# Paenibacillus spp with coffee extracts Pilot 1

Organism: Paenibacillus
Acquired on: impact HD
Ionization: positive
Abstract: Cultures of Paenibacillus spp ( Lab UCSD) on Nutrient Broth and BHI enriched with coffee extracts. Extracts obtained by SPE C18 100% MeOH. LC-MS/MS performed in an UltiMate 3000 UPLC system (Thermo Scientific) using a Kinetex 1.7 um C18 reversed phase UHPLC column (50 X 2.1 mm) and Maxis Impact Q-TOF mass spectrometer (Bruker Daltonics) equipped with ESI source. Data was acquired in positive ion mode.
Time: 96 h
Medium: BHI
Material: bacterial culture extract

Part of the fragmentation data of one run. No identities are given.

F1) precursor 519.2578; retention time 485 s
mz,intensity
519.2559,999
517.3655,19
268.9785,19
254.9679,15
186.9702,74
184.8640,22
176.0389,27
172.9523,24
140.9431,14
104.9555,111

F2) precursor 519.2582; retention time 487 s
mz,intensity
519.2575,999
517.3738,24
437.1852,19
254.9633,16
186.9704,72
184.8624,26
176.0400,33
172.9518,16
107.9309,14
104.9559,111

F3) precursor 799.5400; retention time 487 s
mz,intensity
797.8035,134
797.5522,368
797.3019,541
797.0518,999
796.8018,914
796.5489,666
783.5411,54
783.2963,95
783.0419,191
782.7908,378
782.5424,634
782.2910,698
782.0390,527

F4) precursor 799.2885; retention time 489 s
mz,intensity
797.5534,400
797.3011,663
797.0521,930
796.8024,999
796.5516,535
796.3001,64
783.2942,117
783.0439,195
782.7935,360
782.5434,474
782.2918,518
782.0413,385

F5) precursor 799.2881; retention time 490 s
mz,intensity
797.5521,401
797.3040,761
797.0520,923
796.8002,999
796.5494,670
783.5492,48
783.2978,106
783.0405,134
782.7932,398
782.5428,621
782.2932,630
782.0374,391
268.9788,54
186.9678,45

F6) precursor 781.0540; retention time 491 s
mz,intensity
779.5273,464
778.7885,429
778.5319,504
699.4792,604
670.4586,606
641.4303,459
583.3946,573
554.3674,523
525.8467,511
512.6740,424
496.8274,407
415.9347,398
268.9793,395
116.1094,999

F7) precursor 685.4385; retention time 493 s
mz,intensity
685.4378,999

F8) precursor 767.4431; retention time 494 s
mz,intensity
687.4467,94
686.4417,488
685.4385,999
102.0904,107

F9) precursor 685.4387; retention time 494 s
mz,intensity
685.4382,999

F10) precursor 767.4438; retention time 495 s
mz,intensity
687.4453,114
686.4415,491
685.4383,999
102.0903,76

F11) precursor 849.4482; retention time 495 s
mz,intensity
687.4456,125
686.4418,463
685.4379,999
186.9702,44

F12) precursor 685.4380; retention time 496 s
mz,intensity
685.4376,999

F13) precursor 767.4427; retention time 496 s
mz,intensity
687.4451,107
686.4407,479
685.4373,999
102.0901,63

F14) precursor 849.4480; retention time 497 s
mz,intensity
687.4439,103
686.4423,435
685.4376,999

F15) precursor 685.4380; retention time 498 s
mz,intensity
685.4375,999

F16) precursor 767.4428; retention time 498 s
mz,intensity
687.4459,119
686.4412,504
685.4369,999
102.0902,76

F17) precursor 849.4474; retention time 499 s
mz,intensity
687.4471,102
686.4407,519
685.4381,999

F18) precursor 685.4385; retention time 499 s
mz,intensity
685.4379,999

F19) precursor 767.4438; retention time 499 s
mz,intensity
687.4443,111
686.4417,519
685.4384,999
102.0903,57

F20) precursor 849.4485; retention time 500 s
mz,intensity
687.4464,104
686.4420,470
685.4382,999
104.9553,42

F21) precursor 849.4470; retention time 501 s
mz,intensity
687.4448,123
686.4399,540
685.4379,999
104.9556,59

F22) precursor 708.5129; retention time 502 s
mz,intensity
664.4587,289
663.4545,475
609.3971,64
608.3924,288
607.3903,752
553.3323,85
552.3295,407
551.3266,999
497.2680,61
496.2636,391
495.2617,998
440.1938,47
439.1960,158

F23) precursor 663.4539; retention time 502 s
mz,intensity
663.4592,102
608.3950,99
607.3892,241
553.3303,41
552.3308,276
551.3246,646
497.2651,88
496.2648,379
495.2604,999
440.1979,146
439.1982,494
383.1308,94
327.0696,46

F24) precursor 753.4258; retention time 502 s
mz,intensity
687.4433,108
686.4413,427
685.4370,999

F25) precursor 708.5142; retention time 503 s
mz,intensity
665.4655,72
664.4562,264
663.4543,527
609.3960,82
608.3956,350
607.3896,807
553.3316,59
552.3276,375
551.3276,899
497.2706,60
496.2653,358
495.2616,999
440.1983,71
439.2005,122

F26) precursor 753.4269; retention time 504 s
mz,intensity
687.4432,110
686.4418,516
685.4384,999
88.0716,60

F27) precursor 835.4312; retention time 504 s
mz,intensity
687.4441,105
686.4401,479
685.4374,999

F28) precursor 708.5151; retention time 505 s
mz,intensity
665.4632,67
664.4590,304
663.4550,542
609.3948,112
608.3972,398
607.3918,853
553.3278,75
552.3323,318
551.3278,999
497.2658,47
496.2649,333
495.2617,709
439.1986,232

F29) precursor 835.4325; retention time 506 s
mz,intensity
687.4459,120
686.4410,454
685.4385,999

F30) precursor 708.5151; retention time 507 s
mz,intensity
665.4613,49
664.4617,252
663.4543,580
609.3981,59
608.3946,376
607.3894,888
553.3365,69
552.3329,354
551.3260,999
497.2639,46
496.2686,352
495.2619,830
439.1980,165
383.1352,47

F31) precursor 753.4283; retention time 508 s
mz,intensity
687.4456,120
686.4409,483
685.4383,999
88.0721,89

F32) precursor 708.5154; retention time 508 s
mz,intensity
665.4642,49
664.4610,332
663.4545,503
609.4045,66
608.3950,358
607.3908,843
553.3331,79
552.3307,452
551.3273,999
497.2691,41
496.2674,324
495.2617,988
440.1969,59
439.1978,220

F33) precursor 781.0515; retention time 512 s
mz,intensity
778.7921,367
728.9930,323
670.9559,353
670.4532,306
641.4288,321
554.3747,518
525.8481,328
513.0087,410
474.3197,316
473.9809,355
454.9598,369
416.2652,323
117.0561,314
116.1092,999

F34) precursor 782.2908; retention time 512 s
mz,intensity
782.2913,999
768.0293,25
670.9562,28
612.4127,23
554.8676,16
513.0057,15
474.3082,21
473.9712,22
438.2792,16
435.2789,18
416.2629,18
409.7621,17
409.2557,17
116.1091,20

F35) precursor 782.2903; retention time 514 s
mz,intensity
782.2902,999
699.4722,19
641.4334,18
612.4145,21
583.3916,19
554.3734,22
513.0076,19
496.3248,20
493.3253,23
473.9698,19
438.2814,17
435.2751,29
415.9330,17
409.2581,22

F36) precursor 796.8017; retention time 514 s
mz,intensity
796.8004,999
794.0479,127
793.7980,154
793.5460,329
793.2961,239
793.1455,48
793.0460,86
783.2855,51
783.0446,97
782.7895,193
782.5399,357
782.2910,394
782.0370,260
641.4373,43

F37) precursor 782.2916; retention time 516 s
mz,intensity
782.2913,999
757.5197,19
670.9595,21
670.4551,17
641.4340,22
583.3917,24
554.8776,23
554.3676,21
525.3474,21
513.0046,26
496.8269,18
493.3235,27
473.9738,22
438.2831,20

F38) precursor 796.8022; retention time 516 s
mz,intensity
796.8024,999
794.0512,47
793.8007,133
793.5463,271
793.3000,182
793.0479,107
783.0483,110
782.7966,170
782.5423,340
782.2925,346
782.0380,231
525.8479,34
467.3033,36
435.2762,39

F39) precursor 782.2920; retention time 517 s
mz,intensity
782.2897,999
780.1281,19
612.4143,19
583.8911,17
583.3972,19
525.3471,22
496.3259,20
473.9800,16
467.3060,18
454.9619,15
438.2805,16
435.2813,16
409.2558,23
389.2455,15

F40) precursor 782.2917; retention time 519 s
mz,intensity
782.2920,999
699.4816,19
670.4601,20
641.4348,32
612.9164,17
612.4158,20
554.8707,21
554.3748,19
525.3486,23
496.3249,24
473.9730,21
467.3029,18
454.9621,21
409.2617,22

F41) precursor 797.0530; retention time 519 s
mz,intensity
797.0534,999
794.5524,44
794.0458,62
793.8000,223
793.5510,194
793.2967,144
783.0447,105
782.7945,189
782.5430,332
782.2926,411
782.0386,305
729.0148,44
583.3983,55
438.2769,40

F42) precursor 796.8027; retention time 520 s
mz,intensity
796.8026,999
794.2953,53
794.0495,60
793.7983,117
793.5478,207
793.2986,166
793.1514,30
793.0446,57
783.0423,74
782.7918,187
782.5433,326
782.2929,307
782.0398,251
473.9779,33

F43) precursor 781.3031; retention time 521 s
mz,intensity
670.4560,628
612.4162,833
583.3882,734
554.3655,706
532.0175,631
525.8517,706
525.3454,646
493.3218,999
474.3084,652
473.9728,655
467.3060,830
438.2828,737
435.2755,782
409.2619,652

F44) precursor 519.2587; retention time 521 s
mz,intensity
519.2573,999
517.3693,26
254.9599,14
251.1042,13
210.0288,14
196.9725,26
179.0458,16
176.0391,31
105.9590,14
104.9552,50

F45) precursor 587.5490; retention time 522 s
mz,intensity
587.5481,999
585.5325,157
529.8825,23
520.2656,29
519.2563,200
318.9126,22
254.9643,19
196.9688,31
191.0048,20
186.9691,67
176.0407,36
172.9535,22
104.9558,41
90.9376,20

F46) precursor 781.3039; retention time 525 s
mz,intensity
757.5244,619
699.9824,627
699.4777,853
670.9608,844
641.4325,948
583.8902,703
583.3886,670
554.3694,929
525.8492,616
525.3478,692
467.3056,802
454.9613,754
438.2839,819
409.2562,999

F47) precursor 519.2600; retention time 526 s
mz,intensity
519.2579,999
517.3677,30
437.1861,27
343.2056,18
186.9732,17
176.0386,19
172.9534,29
64.9324,15

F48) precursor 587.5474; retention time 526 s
mz,intensity
587.5484,999
585.5329,186
521.2589,18
520.2614,82
519.2590,145
317.1556,20
186.9716,43
104.9546,56

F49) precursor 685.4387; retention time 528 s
mz,intensity
685.4387,999

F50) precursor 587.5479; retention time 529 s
mz,intensity
587.5458,999
585.5303,218
520.2595,76
519.2562,187
186.9713,70
176.0385,39
172.9535,33
104.9572,33
90.9395,19

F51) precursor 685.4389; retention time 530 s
mz,intensity
685.4385,999

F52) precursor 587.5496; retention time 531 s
mz,intensity
587.5479,999
585.5309,125
585.4480,24
520.2631,61
519.2574,168
268.9875,38
186.9752,45
184.8667,24
176.0394,32
104.9574,43

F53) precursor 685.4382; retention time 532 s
mz,intensity
685.4380,999

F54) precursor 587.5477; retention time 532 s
mz,intensity
587.5488,999
585.5306,167
585.4507,17
520.2578,39
519.2585,174
196.9684,18
186.9682,55
184.9537,25
176.0402,50
172.9538,17
120.9322,21
104.9569,32
64.9318,19

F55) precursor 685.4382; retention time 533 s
mz,intensity
685.4376,999

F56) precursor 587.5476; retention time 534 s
mz,intensity
587.5479,999
585.5334,163
585.4520,24
584.5208,24
520.2639,63
519.2593,166
355.9171,25
186.9709,34
176.0399,30
175.0092,38
172.9531,18
104.9553,28

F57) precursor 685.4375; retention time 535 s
mz,intensity
685.4372,999
519.2567,6

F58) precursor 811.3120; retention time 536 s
mz,intensity
811.3127,999
808.8139,129
808.5588,216
808.3085,606
808.0606,767
807.8072,591
807.5601,244
797.5515,201
797.3048,353
797.0510,403
796.7984,552
796.5494,239
793.0397,109
782.2829,161

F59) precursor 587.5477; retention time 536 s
mz,intensity
587.5462,999
585.5310,124
584.5113,32
565.9055,21
520.2592,60
519.2593,140
196.9646,18
186.9716,58
184.8640,28
176.9881,24
176.0386,34
172.9518,29
104.9555,54

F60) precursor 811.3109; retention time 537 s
mz,intensity
811.3108,999
808.8107,200
808.5599,238
808.3095,485
808.0595,829
807.8066,573
807.5568,345
797.3024,268
797.0510,420
796.7993,494
796.5487,356
793.2899,224
782.7953,182
782.5366,245

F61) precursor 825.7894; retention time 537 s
mz,intensity
822.8223,147
822.5708,153
822.3181,144
811.5590,164
811.3194,106
808.0605,82
807.8060,110
807.5577,88
783.2939,161
783.0410,328
782.7913,521
782.5406,999
782.2905,931
782.0364,608

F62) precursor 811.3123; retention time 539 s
mz,intensity
811.3126,999
808.8021,116
808.5614,241
808.3123,491
808.0582,756
807.8099,539
807.5614,291
797.5578,160
797.3067,257
797.0538,487
796.8066,531
796.5541,265
793.5474,125
793.2997,109

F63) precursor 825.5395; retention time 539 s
mz,intensity
822.8156,125
822.5707,149
822.3210,205
822.0714,76
811.3188,86
811.0580,63
808.0642,73
807.8133,97
783.2985,112
783.0453,323
782.7917,568
782.5397,684
782.2903,999
782.0427,490

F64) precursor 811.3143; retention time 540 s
mz,intensity
811.3135,967
808.5726,382
808.3094,634
808.0593,999
807.8112,713
807.5588,410
797.8002,125
797.5613,278
797.3056,246
797.0535,644
796.8055,372
796.5508,402
793.5488,157
782.2900,177

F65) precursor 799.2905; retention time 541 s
mz,intensity
797.5543,288
797.3053,573
797.0541,916
796.8023,999
796.5521,605
783.2919,59
783.0451,120
782.7951,236
782.5421,284
782.2947,310
782.0410,205

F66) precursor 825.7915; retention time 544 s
mz,intensity
822.8206,183
822.5714,210
822.3201,169
811.3138,197
811.0723,112
808.0508,125
807.8011,121
807.5580,129
783.2958,120
783.0466,435
782.7932,710
782.5411,999
782.2899,954
782.0420,591

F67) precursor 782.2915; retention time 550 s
mz,intensity
782.2887,999
642.4272,18
612.4108,21
583.8900,26
525.3442,37
496.3215,18
493.3208,21
467.8037,20
438.2818,36
409.2578,24
396.9119,32
268.9856,19
186.9687,28
184.8641,27

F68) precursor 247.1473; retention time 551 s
mz,intensity
184.8608,50
165.0850,93
148.0565,247
125.0549,48
124.0527,999
107.0239,121
80.9066,49

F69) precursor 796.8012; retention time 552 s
mz,intensity
796.7980,999
794.0483,68
793.5498,167
793.3026,89
783.0466,130
782.7983,127
782.5422,357
782.2936,255
782.0289,181
519.2529,57
512.6692,50
435.2798,50
371.2309,47
196.9658,60

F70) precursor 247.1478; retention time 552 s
mz,intensity
165.0820,46
148.0566,258
124.0532,999
107.0233,107

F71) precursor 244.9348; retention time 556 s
mz,intensity
184.8632,65
165.0867,61
148.0571,248
124.0530,999
107.0236,91
104.9553,77
83.0186,66
82.9033,47
80.9063,244

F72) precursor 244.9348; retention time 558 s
mz,intensity
165.0858,68
148.0573,230
124.0531,999
107.0239,96
104.9560,56
82.9032,50
80.9061,125

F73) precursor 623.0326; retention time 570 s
mz,intensity
623.0316,839
558.0155,314
541.0101,88
540.0031,999
477.9861,332
475.9893,183
455.9803,218
415.9634,127
413.9697,126
393.9630,184
351.9503,80
331.9404,142
228.9621,104
125.9574,62

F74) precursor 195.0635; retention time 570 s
mz,intensity
173.9581,86
168.9518,100
155.9454,107
150.9391,930
149.9431,124
142.9223,235
138.0346,335
132.9258,999
131.9293,137
130.9303,102
114.9128,145
90.9084,106
72.8937,342
70.9143,188

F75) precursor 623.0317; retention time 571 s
mz,intensity
623.0319,988
558.0144,360
541.0085,102
540.0029,999
477.9846,428
475.9905,225
455.9824,200
415.9648,130
413.9699,163
393.9617,238
353.9437,67
351.9484,68
331.9423,143
289.9280,76

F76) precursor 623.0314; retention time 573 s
mz,intensity
623.0306,999
558.0144,329
541.0089,91
540.0039,991
477.9832,433
475.9886,230
455.9812,170
415.9642,166
413.9691,164
393.9617,241
351.9505,115
333.9369,56
331.9423,104
289.9276,88

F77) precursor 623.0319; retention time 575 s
mz,intensity
623.0315,999
558.0142,310
541.0053,110
540.0030,974
477.9839,353
475.9884,234
457.9760,70
455.9804,182
415.9630,108
413.9683,152
393.9604,246
351.9484,92
331.9418,131
289.9276,85

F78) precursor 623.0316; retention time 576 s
mz,intensity
623.0319,884
558.0144,372
541.0046,90
540.0030,999
477.9845,375
475.9877,250
457.9796,62
455.9831,195
415.9658,137
413.9696,163
393.9625,278
351.9496,100
331.9422,155
289.9286,80

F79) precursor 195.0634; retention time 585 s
mz,intensity
195.0634,99
168.9517,133
155.9451,139
150.9389,992
148.9431,96
142.9229,309
138.0345,479
132.9257,999
114.9119,146
111.9487,121
110.0352,119
90.9078,128
72.8935,447
70.9137,209

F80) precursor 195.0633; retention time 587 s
mz,intensity
195.0630,139
155.9454,101
150.9391,905
142.9229,252
138.0345,569
132.9259,999
130.9300,94
123.0093,109
114.9127,145
111.9485,100
110.0349,160
90.9083,127
72.8935,461
70.9138,219

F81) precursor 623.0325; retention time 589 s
mz,intensity
623.0316,909
558.0145,354
541.0071,117
540.0033,999
477.9842,391
475.9888,245
457.9781,72
455.9821,225
415.9644,157
413.9691,167
393.9617,281
351.9494,105
331.9409,137
289.9286,96

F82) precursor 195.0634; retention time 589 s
mz,intensity
195.0633,185
168.9523,113
155.9446,135
150.9388,986
142.9231,269
138.0345,744
132.9257,999
123.0085,134
114.9127,106
111.9487,108
110.0352,210
90.9080,148
72.8935,439
70.9139,207

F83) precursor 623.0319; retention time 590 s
mz,intensity
623.0310,894
558.0144,358
541.0049,96
540.0026,999
477.9838,389
475.9890,246
457.9778,81
455.9825,252
415.9643,152
413.9689,188
393.9617,294
351.9487,100
331.9410,161
289.9276,95

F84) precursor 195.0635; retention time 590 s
mz,intensity
195.0626,163
173.9583,106
150.9389,819
142.9229,227
138.0344,778
132.9259,999
130.9299,104
123.0091,150
114.9126,161
111.9483,107
110.0349,205
90.9083,134
72.8932,299
70.9142,213

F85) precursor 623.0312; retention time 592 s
mz,intensity
623.0311,826
558.0137,345
541.0057,90
540.0031,999
477.9844,428
475.9884,246
457.9772,63
455.9812,219
415.9638,162
413.9683,174
393.9612,260
351.9489,91
331.9408,137
289.9274,83

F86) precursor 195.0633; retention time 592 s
mz,intensity
195.0629,229
173.9585,100
168.9506,108
155.9448,120
150.9388,878
142.9228,243
138.0345,953
132.9258,999
123.0080,163
114.9123,120
110.0351,244
90.9075,112
72.8934,327
70.9140,211

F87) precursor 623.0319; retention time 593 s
mz,intensity
623.0319,872
558.0150,343
541.0058,86
540.0028,999
477.9846,364
475.9883,223
457.9775,60
455.9824,203
415.9657,138
413.9694,163
393.9625,250
351.9488,86
331.9414,133
289.9278,72

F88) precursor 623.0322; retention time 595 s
mz,intensity
623.0312,887
558.0136,322
541.0059,99
540.0030,999
477.9839,390
475.9884,218
457.9764,70
455.9812,213
415.9641,146
413.9695,168
393.9614,235
351.9488,74
331.9402,112
289.9272,56
